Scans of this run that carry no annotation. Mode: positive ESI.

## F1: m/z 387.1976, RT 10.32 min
#M/Z,Relative
168.9716,0.091
341.1859,0.244
343.1864,0.043
371.2368,0.048
385.1994,0.064
385.2572,0.276
385.2960,0.064
387.2018,1.000

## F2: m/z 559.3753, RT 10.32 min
#M/Z,Relative
124.0911,0.112
133.0822,0.053
145.0902,0.066
204.1404,0.053
242.2870,0.061
263.2412,0.057
321.2400,0.055
411.2364,0.042
415.2343,0.044
457.2725,0.112
459.2708,0.080
486.3247,0.042
514.3256,0.062
515.3090,0.254
516.3252,0.044
517.8243,0.047
556.2715,0.045
556.4775,0.051
556.5317,0.083
557.3706,0.197
557.4128,0.089
559.3788,1.000

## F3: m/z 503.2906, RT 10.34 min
#M/Z,Relative
171.0104,0.069
369.9936,0.033
371.2921,0.035
397.2234,0.040
399.2348,0.100
429.1238,0.058
438.1986,0.048
457.2747,0.163
458.2948,0.075
495.8372,0.033
500.3694,0.033
501.2990,0.038
501.3409,0.044
501.3815,0.307
503.2854,1.000

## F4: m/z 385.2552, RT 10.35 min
#M/Z,Relative
84.0895,0.314
186.9939,0.186
203.0032,0.145
242.2071,0.210
283.1501,0.169
299.1426,0.210
322.3158,0.129
327.2596,0.250
340.0838,0.153
340.3463,0.153
341.1919,1.000
383.2782,0.419
383.3481,0.210

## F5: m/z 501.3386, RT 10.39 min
#M/Z,Relative
145.0860,0.268
149.0210,0.578
162.1118,0.239
168.0346,0.225
203.1333,0.394
282.9930,0.282
342.2062,0.634
392.0504,0.338
418.1760,0.324
457.2721,0.578
457.3396,0.296
458.2834,0.282
458.3717,0.380
485.3466,0.239
499.3179,0.437
499.3595,0.268
501.3391,1.000

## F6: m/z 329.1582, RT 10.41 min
#M/Z,Relative
80.0238,0.105
90.9759,0.114
137.0561,0.095
152.1955,0.152
210.9633,0.067
244.8867,0.054
264.8920,0.098
327.2189,0.140
329.1553,1.000

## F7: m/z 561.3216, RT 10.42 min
#M/Z,Relative
82.9458,0.042
85.0987,0.044
97.1011,0.035
111.1096,0.054
115.0424,0.039
125.0810,0.035
144.9719,0.057
214.1448,0.054
224.1386,0.039
227.1257,0.039
309.3289,0.050
310.3070,0.055
399.2715,0.039
472.0158,0.045
515.3163,0.104
516.3198,0.099
545.3604,0.061
558.3344,0.049
559.3828,0.835
559.5166,0.619
559.7896,0.087
561.3250,1.000

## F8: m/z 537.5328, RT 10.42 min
#M/Z,Relative
84.0430,0.072
201.8603,0.062
250.9308,0.051
268.1349,0.064
274.2776,0.049
280.2113,0.055
281.2928,0.143
282.2801,1.000
283.2786,0.119
284.2840,0.064
299.3052,0.323
300.3124,0.111
309.8267,0.055
338.0155,0.049
370.0013,0.053
397.7912,0.049
399.2417,0.083
415.2158,0.051
473.5208,0.066
479.3197,0.043
531.9464,0.045
537.5375,0.672

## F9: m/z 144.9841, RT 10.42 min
#M/Z,Relative
121.9664,1.000
122.9671,0.026
131.9607,0.111
144.9822,0.241

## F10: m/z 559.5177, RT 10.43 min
#M/Z,Relative
87.0411,0.047
88.0496,0.034
146.0599,0.022
184.0734,0.022
192.0080,0.023
197.9958,0.019
269.8338,0.037
272.2803,0.033
289.1422,0.030
295.7000,0.021
323.2982,0.046
400.3197,0.026
433.5056,0.020
457.2763,0.059
474.2729,0.023
492.2455,0.020
509.5126,0.021
515.3141,0.020
536.9796,0.028
557.3745,0.065
557.4211,0.030
559.5185,1.000

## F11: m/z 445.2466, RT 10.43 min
#M/Z,Relative
87.0436,0.049
103.0426,0.076
165.0878,0.042
201.9549,0.076
341.1935,0.080
389.7172,0.069
399.2397,0.250
400.3823,0.040
441.6774,0.054
443.2773,0.132
443.3249,0.203
445.2419,1.000

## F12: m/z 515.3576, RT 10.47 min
#M/Z,Relative
89.0590,0.031
132.9930,0.047
328.2055,0.029
358.2543,0.034
414.2168,0.035
427.2679,0.037
449.2062,0.032
469.2367,0.035
469.3178,0.038
472.2302,0.029
479.3211,0.040
511.6574,0.034
512.2701,0.028
512.3746,0.069
512.5223,0.034
513.2625,0.037
513.3735,0.029
513.4099,0.024
515.3588,1.000

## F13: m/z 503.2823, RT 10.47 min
#M/Z,Relative
197.1147,0.030
238.1474,0.045
331.2279,0.071
359.2183,0.042
385.2564,0.043
388.0868,0.047
399.2302,0.088
445.2252,0.047
446.3426,0.043
456.1714,0.042
457.2797,0.209
458.2835,0.037
499.7199,0.027
500.3741,0.050
501.3513,0.179
503.2825,1.000

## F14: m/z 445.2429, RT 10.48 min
#M/Z,Relative
193.0887,0.027
249.1285,0.029
255.2325,0.029
312.9806,0.032
323.2263,0.023
341.1851,0.030
353.2456,0.028
371.2199,0.037
385.2875,0.035
387.2193,0.038
399.2336,0.181
400.2429,0.049
424.1890,0.026
430.0869,0.020
437.9886,0.021
440.0138,0.019
443.0141,0.024
443.2473,0.024
443.3028,0.102
443.3306,0.093
445.2397,1.000

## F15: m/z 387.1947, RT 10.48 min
#M/Z,Relative
91.0352,0.035
123.0817,0.033
151.1497,0.038
178.0046,0.033
202.0077,0.027
242.8859,0.042
257.1931,0.023
283.1520,0.023
321.2375,0.025
341.1827,0.036
351.2199,0.027
385.2167,0.030
385.2578,0.152
385.4160,0.031
387.1994,1.000

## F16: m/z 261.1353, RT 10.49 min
#M/Z,Relative
261.1300,1.000

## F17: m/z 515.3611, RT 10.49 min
#M/Z,Relative
98.9847,0.284
199.1760,0.388
215.0374,0.493
304.9767,0.343
310.9398,0.388
427.2690,0.284
428.2832,0.328
450.2319,0.493
469.3143,0.612
470.3167,0.343
471.3116,0.373
474.1838,0.254
492.2352,0.269
495.4066,0.284
509.1931,0.269
511.7691,0.328
512.4234,0.567
512.5155,0.269
513.3424,1.000
513.3867,0.269
513.5228,0.284

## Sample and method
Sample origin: Homo sapiens
Acquired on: maXis impact HD
Material: stool (fecal swab)
Extract: 90% ethanol-water
Method: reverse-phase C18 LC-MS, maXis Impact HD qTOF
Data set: American Gut Phase 1 - Metabolomics
Tags: human, stool, fecal, metabolome
MassIVE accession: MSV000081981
